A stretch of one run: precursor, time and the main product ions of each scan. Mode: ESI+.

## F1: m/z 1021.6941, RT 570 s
peakList <- data.frame(mz = c(1021.6932),
  intensity = c(999))

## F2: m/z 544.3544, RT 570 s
peakList <- data.frame(mz = c(158.9642, 184.8888, 200.9489, 216.9219, 226.8738, 226.9516, 252.8739, 294.8641, 320.8645, 541.5507, 544.3530),
  intensity = c(26, 17, 117, 29, 30, 24, 39, 27, 20, 18, 999))

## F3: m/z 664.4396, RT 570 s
peakList <- data.frame(mz = c(128.9521, 158.9628, 200.9506, 226.9487, 311.2929, 320.8589, 321.2362, 326.8912, 336.9272, 346.7867, 498.3473, 515.3155, 515.8167, 516.3197, 517.3088, 522.3506, 541.3647, 607.3862, 646.6473, 661.4333, 661.9393, 664.4390),
  intensity = c(10, 40, 64, 47, 21, 10, 14, 12, 9, 10, 10, 183, 80, 32, 10, 13, 21, 13, 11, 16, 13, 999))

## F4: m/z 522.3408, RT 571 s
peakList <- data.frame(mz = c(90.9777, 184.8868, 185.8875, 227.2001, 252.8716, 320.8575, 522.3398),
  intensity = c(20, 57, 17, 19, 24, 12, 999))

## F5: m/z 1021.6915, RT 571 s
peakList <- data.frame(mz = c(226.9502, 227.1995, 1021.6929),
  intensity = c(8, 8, 999))

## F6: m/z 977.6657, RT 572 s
peakList <- data.frame(mz = c(977.6665),
  intensity = c(999))

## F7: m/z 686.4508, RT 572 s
peakList <- data.frame(mz = c(90.9776, 158.9621, 184.8886, 200.9508, 216.9183, 218.9159, 226.9491, 365.2642, 366.2637, 409.2912, 453.3160, 493.3008, 500.3254, 515.3059, 515.8227, 537.3293, 541.3738, 667.1032, 683.4341, 684.4342, 686.4498),
  intensity = c(24, 41, 31, 24, 51, 41, 51, 21, 33, 71, 28, 24, 22, 31, 33, 39, 24, 22, 52, 26, 999))

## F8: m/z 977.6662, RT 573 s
peakList <- data.frame(mz = c(227.1983, 977.6669),
  intensity = c(5, 999))

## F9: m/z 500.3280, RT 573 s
peakList <- data.frame(mz = c(90.9768, 158.9618, 184.8876, 226.9487, 250.8782, 252.8727, 320.8565, 500.3254),
  intensity = c(218, 642, 243, 300, 22, 131, 23, 999))

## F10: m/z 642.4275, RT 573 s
peakList <- data.frame(mz = c(158.9635, 184.8843, 200.9495, 216.9204, 242.8452, 284.2627, 312.2957, 336.9196, 453.3144, 497.3415, 541.3702, 639.4137, 639.6095, 639.9282, 640.4379, 642.4276),
  intensity = c(24, 48, 148, 36, 33, 21, 22, 22, 60, 46, 51, 43, 25, 30, 782, 999))

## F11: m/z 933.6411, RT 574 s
peakList <- data.frame(mz = c(933.6412, 934.0515),
  intensity = c(999, 6))

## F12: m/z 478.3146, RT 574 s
peakList <- data.frame(mz = c(80.9491, 158.9620, 216.9243, 478.3109),
  intensity = c(104, 77, 71, 999))

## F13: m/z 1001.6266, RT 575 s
peakList <- data.frame(mz = c(158.9618, 226.9493, 933.6420, 934.6442, 935.6470, 936.6478, 997.7092, 998.7126, 999.1328, 999.7145, 1001.6413),
  intensity = c(14, 36, 999, 507, 157, 32, 86, 114, 13, 44, 35))

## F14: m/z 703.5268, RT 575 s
peakList <- data.frame(mz = c(90.9761, 158.9619, 174.9568, 200.9489, 216.9224, 226.8746, 226.9498, 294.8610, 294.9453, 362.8464, 362.9204, 430.9120, 456.8318, 498.8248, 699.9801, 700.5046, 701.4574, 701.5021, 703.5263),
  intensity = c(164, 126, 29, 206, 45, 27, 957, 42, 46, 46, 92, 60, 30, 45, 28, 142, 38, 79, 999))

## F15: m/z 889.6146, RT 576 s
peakList <- data.frame(mz = c(889.6157, 890.0161),
  intensity = c(999, 9))

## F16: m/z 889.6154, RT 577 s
peakList <- data.frame(mz = c(889.6160),
  intensity = c(999))

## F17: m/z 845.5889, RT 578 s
peakList <- data.frame(mz = c(845.5897),
  intensity = c(999))

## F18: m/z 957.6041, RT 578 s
peakList <- data.frame(mz = c(158.9609, 200.9492, 216.9202, 218.9166, 226.9490, 310.9275, 352.8948, 362.9268, 378.9153, 420.8899, 446.9020, 556.8680, 845.5877, 846.5923, 889.4623, 889.6157, 890.6166, 891.6111, 953.6815, 954.6853, 955.6860, 957.6122),
  intensity = c(69, 48, 80, 36, 189, 53, 27, 29, 48, 34, 41, 29, 137, 49, 29, 999, 425, 63, 467, 505, 195, 216))

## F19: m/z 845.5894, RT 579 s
peakList <- data.frame(mz = c(845.5901, 845.9797, 846.0786),
  intensity = c(999, 15, 10))

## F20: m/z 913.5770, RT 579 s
peakList <- data.frame(mz = c(200.9501, 226.9479, 845.5892, 846.5931, 847.5945, 848.5976, 909.6567, 910.6587, 911.6616, 913.5888),
  intensity = c(11, 16, 999, 523, 146, 26, 45, 40, 18, 21))

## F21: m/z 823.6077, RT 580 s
peakList <- data.frame(mz = c(158.9620, 216.9205, 226.9494, 227.1983, 228.2020, 229.2060, 352.8963, 523.3560, 524.3607, 821.6046, 823.6107),
  intensity = c(12, 23, 46, 999, 173, 30, 13, 79, 27, 803, 113))

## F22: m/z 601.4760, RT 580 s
peakList <- data.frame(mz = c(90.9770, 158.9612, 190.9213, 200.9503, 216.9188, 226.9516, 258.9085, 284.8090, 320.8675, 321.2390, 326.8977, 559.2847, 598.3962, 599.4536, 601.4783),
  intensity = c(160, 248, 76, 999, 99, 213, 63, 53, 68, 253, 136, 81, 52, 57, 340))

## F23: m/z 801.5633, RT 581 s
peakList <- data.frame(mz = c(801.5645, 801.9434, 802.0404),
  intensity = c(999, 13, 8))

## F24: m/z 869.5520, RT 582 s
peakList <- data.frame(mz = c(158.9611, 226.9485, 801.5630, 802.5668, 803.5691, 804.5735, 865.6318, 866.6376),
  intensity = c(12, 17, 999, 486, 123, 34, 14, 14))

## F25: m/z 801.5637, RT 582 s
peakList <- data.frame(mz = c(801.5642, 801.9437),
  intensity = c(999, 9))

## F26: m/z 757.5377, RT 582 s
peakList <- data.frame(mz = c(757.5376),
  intensity = c(999))

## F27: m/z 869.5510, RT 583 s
peakList <- data.frame(mz = c(158.9609, 159.9646, 200.9491, 216.9184, 226.9496, 294.9444, 326.8933, 336.9256, 362.9257, 394.8858, 400.8122, 404.9132, 430.9195, 462.8738, 498.8932, 530.8646, 801.5645, 802.5700, 803.5656, 865.6287, 866.6340, 867.6375),
  intensity = c(131, 48, 314, 99, 562, 61, 81, 171, 184, 167, 52, 99, 54, 73, 41, 49, 999, 485, 181, 192, 341, 123))

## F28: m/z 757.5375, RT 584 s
peakList <- data.frame(mz = c(757.5383, 757.9060, 758.0009),
  intensity = c(999, 16, 11))

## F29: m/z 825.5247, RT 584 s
peakList <- data.frame(mz = c(216.9202, 226.9486, 757.5378, 758.5408, 759.5459, 760.5450, 821.6058),
  intensity = c(19, 31, 999, 442, 115, 19, 11))

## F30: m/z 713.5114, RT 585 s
peakList <- data.frame(mz = c(713.5112),
  intensity = c(999))

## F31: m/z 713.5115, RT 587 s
peakList <- data.frame(mz = c(713.5118, 713.8692, 713.9613),
  intensity = c(999, 12, 7))

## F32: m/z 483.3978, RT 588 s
peakList <- data.frame(mz = c(184.8873, 349.1814, 481.2570, 483.3973),
  intensity = c(146, 41, 337, 999))

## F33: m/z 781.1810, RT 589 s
peakList <- data.frame(mz = c(80.9468, 158.9621, 174.9492, 200.9510, 201.9611, 216.9169, 226.9486, 243.9419, 310.9250, 334.8518, 336.9216, 342.8643, 362.9219, 378.9142, 438.8694, 588.5458, 713.4996, 714.5099, 778.1530, 778.4801, 779.5027, 781.1803),
  intensity = c(14, 27, 28, 63, 12, 28, 76, 14, 27, 10, 18, 10, 16, 35, 13, 10, 24, 12, 16, 24, 19, 999))

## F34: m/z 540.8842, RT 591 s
peakList <- data.frame(mz = c(64.9792, 88.0754, 90.9756, 158.9600, 184.8860, 200.9499, 208.8846, 216.9195, 226.8754, 226.9499, 252.8762, 256.2604, 257.2651, 274.2798, 283.2594, 284.2935, 285.2966, 286.2996, 311.2912, 312.2979, 336.9238, 539.2890),
  intensity = c(39, 34, 25, 37, 51, 999, 26, 23, 31, 60, 39, 640, 104, 31, 299, 204, 43, 24, 545, 127, 54, 31))

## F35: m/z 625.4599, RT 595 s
peakList <- data.frame(mz = c(80.9489, 90.9771, 158.9616, 216.9210, 218.9185, 226.9485, 331.9503, 351.9585, 393.9681, 413.9738, 415.9660, 455.9834, 457.9771, 475.9879, 477.9851, 539.9996, 541.0085, 558.0134, 622.0232, 623.0251, 625.4601),
  intensity = c(15, 27, 28, 40, 22, 57, 12, 17, 28, 24, 18, 22, 10, 17, 49, 138, 22, 36, 999, 261, 965))

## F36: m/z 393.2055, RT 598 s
peakList <- data.frame(mz = c(90.9769, 158.9607, 226.9501, 391.1944, 393.2041),
  intensity = c(107, 74, 48, 40, 999))

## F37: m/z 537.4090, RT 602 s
peakList <- data.frame(mz = c(64.9794, 80.9466, 88.0743, 90.9767, 158.9643, 184.8840, 200.9490, 216.9196, 226.9521, 256.2614, 257.2678, 282.2752, 283.2598, 284.2899, 285.2935, 302.3065, 311.2930, 312.2940, 534.3884, 535.3258, 537.4071),
  intensity = c(38, 21, 24, 30, 38, 24, 393, 23, 18, 165, 33, 69, 91, 84, 18, 17, 133, 39, 20, 48, 999))

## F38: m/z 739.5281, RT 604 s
peakList <- data.frame(mz = c(90.9758, 158.9617, 200.9503, 206.8964, 208.8998, 216.9215, 218.9156, 226.9477, 242.9357, 274.8822, 336.9215, 362.9235, 378.9140, 404.9101, 472.8946, 718.7661, 719.1098, 736.4865, 737.4799, 739.5265),
  intensity = c(92, 209, 667, 43, 56, 230, 103, 501, 58, 53, 237, 74, 75, 65, 47, 47, 58, 42, 66, 999))

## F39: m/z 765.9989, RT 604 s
peakList <- data.frame(mz = c(90.9772, 158.9619, 200.9485, 216.9200, 218.9172, 226.9489, 227.9533, 294.9360, 310.9291, 352.8959, 354.8913, 362.9203, 368.8833, 378.9116, 430.9084, 748.4582, 762.8016, 763.1381, 763.4692, 763.8118, 764.4830, 765.9986),
  intensity = c(68, 283, 170, 90, 126, 999, 60, 56, 33, 48, 67, 202, 33, 37, 66, 32, 73, 68, 84, 32, 53, 106))

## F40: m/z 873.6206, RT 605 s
peakList <- data.frame(mz = c(158.9624, 200.9501, 216.9216, 226.9486, 294.9326, 310.9210, 336.9228, 352.8948, 362.9251, 378.9071, 394.8824, 396.8849, 404.9110, 430.9095, 462.8723, 472.8973, 869.5607, 870.0565, 870.5675, 871.0743, 871.5670, 873.6203),
  intensity = c(55, 84, 30, 163, 13, 18, 30, 20, 31, 13, 28, 16, 21, 20, 20, 16, 16, 12, 27, 12, 33, 999))

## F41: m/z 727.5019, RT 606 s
peakList <- data.frame(mz = c(90.9770, 158.9622, 200.9490, 216.9210, 218.9180, 226.9482, 252.8743, 320.8618, 328.8911, 336.9232, 352.8918, 388.8474, 456.8347, 683.7574, 685.4274, 686.4307, 704.1003, 704.4324, 704.7748, 705.1105, 723.9922, 727.5004),
  intensity = c(105, 213, 181, 248, 66, 393, 131, 124, 43, 52, 87, 63, 47, 51, 182, 51, 77, 93, 48, 50, 51, 999))

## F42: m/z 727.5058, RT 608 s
peakList <- data.frame(mz = c(90.9738, 119.0840, 158.9617, 200.9511, 216.9201, 218.9155, 226.9487, 248.8789, 252.8749, 264.9271, 284.9083, 320.8585, 336.9207, 352.8976, 388.8448, 456.8286, 685.4265, 686.4226, 704.0962, 704.4421, 704.7808, 727.4999),
  intensity = c(44, 36, 157, 176, 135, 103, 438, 40, 71, 38, 49, 120, 51, 68, 80, 40, 204, 53, 108, 127, 81, 999))

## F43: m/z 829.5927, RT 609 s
peakList <- data.frame(mz = c(90.9755, 158.9619, 200.9494, 216.9216, 218.9169, 226.9494, 284.9099, 294.9339, 310.9154, 336.9272, 352.8952, 354.8939, 362.9222, 420.8790, 422.8772, 430.9117, 488.8670, 826.5382, 827.0449, 827.5450, 828.0461, 829.5900),
  intensity = c(63, 185, 48, 441, 132, 999, 47, 35, 35, 49, 218, 137, 176, 202, 98, 49, 58, 145, 46, 111, 37, 320))

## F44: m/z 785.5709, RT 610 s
peakList <- data.frame(mz = c(158.9627, 174.9512, 200.9493, 216.9181, 218.9158, 226.9496, 242.9370, 243.9411, 310.8331, 310.9263, 336.9198, 362.9252, 378.9128, 388.8457, 446.8975, 514.8922, 763.4753, 770.4713, 782.1775, 783.1845, 784.0115, 785.5693),
  intensity = c(52, 21, 39, 28, 15, 74, 31, 10, 11, 52, 15, 15, 47, 9, 17, 17, 18, 9, 17, 20, 16, 999))

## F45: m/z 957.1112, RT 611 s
peakList <- data.frame(mz = c(158.9620, 200.9488, 216.9198, 226.9484, 227.9556, 352.8965, 354.8947, 362.9183, 378.9096, 410.8490, 412.8531, 420.8734, 430.9131, 514.8851, 582.8666, 816.4865, 816.9828, 890.5668, 891.0631, 925.5982, 926.0848, 957.1072),
  intensity = c(125, 105, 106, 505, 38, 88, 62, 43, 56, 58, 48, 62, 56, 54, 50, 50, 53, 77, 51, 61, 51, 999))

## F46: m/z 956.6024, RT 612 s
peakList <- data.frame(mz = c(90.9751, 158.9616, 200.9500, 216.9214, 218.9174, 226.9491, 336.9225, 352.8942, 354.8905, 362.9248, 378.9115, 410.8537, 412.8520, 420.8907, 446.8994, 478.8435, 546.8267, 582.8728, 816.9968, 869.0641, 891.0726, 956.6030),
  intensity = c(47, 170, 162, 151, 80, 479, 51, 137, 43, 41, 103, 95, 65, 87, 125, 51, 65, 62, 45, 83, 103, 999))

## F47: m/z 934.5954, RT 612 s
peakList <- data.frame(mz = c(90.9763, 158.9626, 200.9501, 226.9499, 336.9222, 362.9224, 378.9176, 388.8458, 394.8851, 404.9137, 430.9129, 456.8360, 462.8697, 524.8221, 530.8591, 660.8002, 794.4679, 794.9675, 869.0559, 903.5668, 904.0740, 934.5939),
  intensity = c(33, 112, 156, 348, 65, 97, 38, 37, 32, 39, 92, 42, 55, 45, 45, 35, 63, 44, 39, 31, 55, 999))

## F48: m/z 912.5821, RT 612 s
peakList <- data.frame(mz = c(90.9772, 158.9625, 200.9502, 216.9228, 226.9487, 268.9374, 310.9217, 336.9225, 352.8943, 362.9219, 368.8852, 430.9059, 436.8735, 504.8594, 772.4649, 773.4564, 846.5397, 847.0370, 881.5619, 882.0755, 882.5625, 912.5798),
  intensity = c(32, 106, 162, 76, 344, 32, 58, 133, 43, 31, 55, 40, 34, 36, 74, 46, 37, 40, 61, 70, 42, 999))

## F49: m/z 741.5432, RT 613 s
peakList <- data.frame(mz = c(90.9744, 158.9624, 200.9497, 216.9209, 218.9202, 226.9485, 264.9286, 268.9362, 310.9284, 336.9245, 337.9300, 362.9257, 404.9084, 472.8946, 718.7745, 737.9572, 738.5007, 739.4831, 741.5432),
  intensity = c(24, 70, 420, 91, 43, 113, 14, 15, 13, 212, 14, 14, 54, 37, 17, 14, 27, 19, 999))

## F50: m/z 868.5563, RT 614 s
peakList <- data.frame(mz = c(90.9755, 158.9615, 200.9509, 226.9490, 294.9376, 326.8958, 336.9241, 362.9223, 388.8501, 396.8841, 404.9138, 420.8819, 430.9108, 456.8353, 530.8598, 598.8450, 728.4418, 728.9379, 729.4299, 837.5429, 838.0432, 868.5535),
  intensity = c(99, 216, 221, 559, 47, 70, 98, 128, 36, 57, 61, 58, 115, 40, 49, 48, 105, 54, 37, 64, 70, 999))

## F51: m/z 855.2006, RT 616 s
peakList <- data.frame(mz = c(90.9759, 158.9632, 174.9508, 200.9507, 216.9237, 218.9154, 226.9495, 242.9376, 310.9232, 320.8600, 336.9249, 352.8965, 378.9141, 420.8813, 430.9080, 446.8979, 514.8864, 582.8675, 824.5251, 825.0289, 853.5556, 855.1971),
  intensity = c(57, 96, 81, 127, 59, 39, 314, 43, 201, 43, 41, 60, 171, 46, 43, 115, 34, 57, 59, 69, 77, 999))

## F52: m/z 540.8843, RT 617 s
peakList <- data.frame(mz = c(64.9780, 80.9483, 90.9751, 140.0689, 158.9637, 184.8840, 200.9500, 216.9194, 226.9482, 256.2603, 274.2705, 282.2743, 283.2604, 284.2917, 302.3013, 311.2919, 312.2964, 336.9252, 538.3370),
  intensity = c(36, 24, 26, 26, 23, 21, 999, 22, 56, 147, 37, 31, 58, 87, 24, 77, 23, 34, 32))

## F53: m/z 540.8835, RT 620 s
peakList <- data.frame(mz = c(64.9790, 80.9494, 90.9756, 158.9614, 200.9499, 216.9176, 218.9202, 226.9504, 256.2617, 257.2653, 282.2774, 283.2624, 284.2897, 302.2983, 311.2901, 336.9236, 538.3485),
  intensity = c(90, 30, 65, 115, 999, 47, 60, 76, 142, 21, 49, 41, 82, 23, 116, 71, 36))

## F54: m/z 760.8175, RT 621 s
peakList <- data.frame(mz = c(90.9779, 158.9624, 200.9498, 216.9216, 218.9168, 226.9495, 284.9050, 294.9347, 336.9239, 352.8942, 354.8891, 362.9200, 420.8788, 422.8831, 430.9113, 537.3320, 556.8544, 757.0256, 757.5227, 758.0150, 758.4760, 758.5309),
  intensity = c(92, 174, 80, 417, 113, 999, 30, 90, 34, 261, 84, 120, 138, 30, 54, 32, 32, 48, 106, 36, 34, 50))

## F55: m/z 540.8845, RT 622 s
peakList <- data.frame(mz = c(64.9795, 90.9776, 158.9612, 184.8862, 200.9499, 201.9534, 206.8912, 216.9218, 226.9501, 256.2622, 258.2699, 282.2737, 283.2611, 284.2921, 311.2929, 336.9232, 539.3427),
  intensity = c(47, 28, 42, 20, 999, 30, 25, 36, 30, 156, 20, 27, 103, 81, 104, 46, 20))

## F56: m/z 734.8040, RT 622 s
peakList <- data.frame(mz = c(80.9472, 90.9760, 158.9631, 200.9493, 216.9205, 218.9178, 226.9487, 227.9502, 294.9361, 310.9258, 326.8950, 336.9237, 352.9047, 362.9208, 430.9095, 713.4484, 713.7852, 714.4714, 731.4786, 732.0020, 732.4713, 732.9874),
  intensity = c(43, 142, 333, 303, 268, 54, 999, 89, 66, 52, 51, 155, 90, 83, 100, 49, 72, 50, 86, 54, 50, 51))

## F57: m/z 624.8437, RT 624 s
peakList <- data.frame(mz = c(90.9757, 158.9622, 216.9199, 218.9177, 226.9492, 331.9503, 351.9521, 352.8972, 393.9664, 413.9752, 415.9686, 455.9844, 475.9900, 477.9840, 540.0021, 541.0106, 558.0096, 621.9300, 622.0230, 623.0267),
  intensity = c(23, 73, 67, 20, 127, 13, 10, 16, 30, 23, 17, 19, 21, 40, 114, 15, 45, 14, 999, 151))

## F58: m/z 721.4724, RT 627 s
peakList <- data.frame(mz = c(90.9761, 158.9625, 174.9503, 200.9503, 216.9213, 218.9172, 226.9488, 239.2157, 242.9396, 307.2563, 310.9237, 336.9230, 352.8941, 378.9120, 430.9158, 446.8932, 581.3543, 581.8544, 582.3561, 685.4296, 718.7000, 721.4720),
  intensity = c(25, 79, 38, 53, 62, 13, 159, 18, 23, 17, 50, 30, 24, 20, 14, 18, 268, 189, 39, 18, 20, 999))

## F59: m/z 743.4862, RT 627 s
peakList <- data.frame(mz = c(90.9768, 158.9613, 200.9499, 216.9200, 218.9155, 226.9483, 266.8489, 310.9222, 336.9224, 344.8634, 404.9104, 472.8986, 540.8844, 603.3641, 603.8766, 677.4426, 677.9498, 678.4571, 712.4648, 712.9758, 740.4731, 743.4816),
  intensity = c(37, 142, 999, 197, 67, 271, 43, 30, 365, 37, 165, 93, 32, 91, 106, 49, 42, 30, 61, 35, 43, 604))

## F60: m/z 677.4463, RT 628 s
peakList <- data.frame(mz = c(64.9779, 82.9443, 90.9764, 158.9639, 174.9500, 200.9496, 201.9522, 208.8864, 216.9205, 218.9182, 226.9477, 336.9222, 342.8687, 352.8928, 404.9147, 537.3250, 537.8298, 538.3325, 538.8336, 675.4156, 675.4966, 677.4442),
  intensity = c(13, 7, 21, 52, 14, 373, 16, 11, 74, 18, 69, 90, 10, 13, 11, 170, 144, 29, 20, 10, 8, 999))

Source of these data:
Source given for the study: Marine Sediment
Acquired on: impact
Sample: method: C18 RP-UHPLC, positive mode, Bruker maXis Impact; material: marine reef sediment; extract: 50% methanol
Dataset: SEED Sediment Samples Dec 2018
Tags: Marine Sediment, Reef, Soil
Accession: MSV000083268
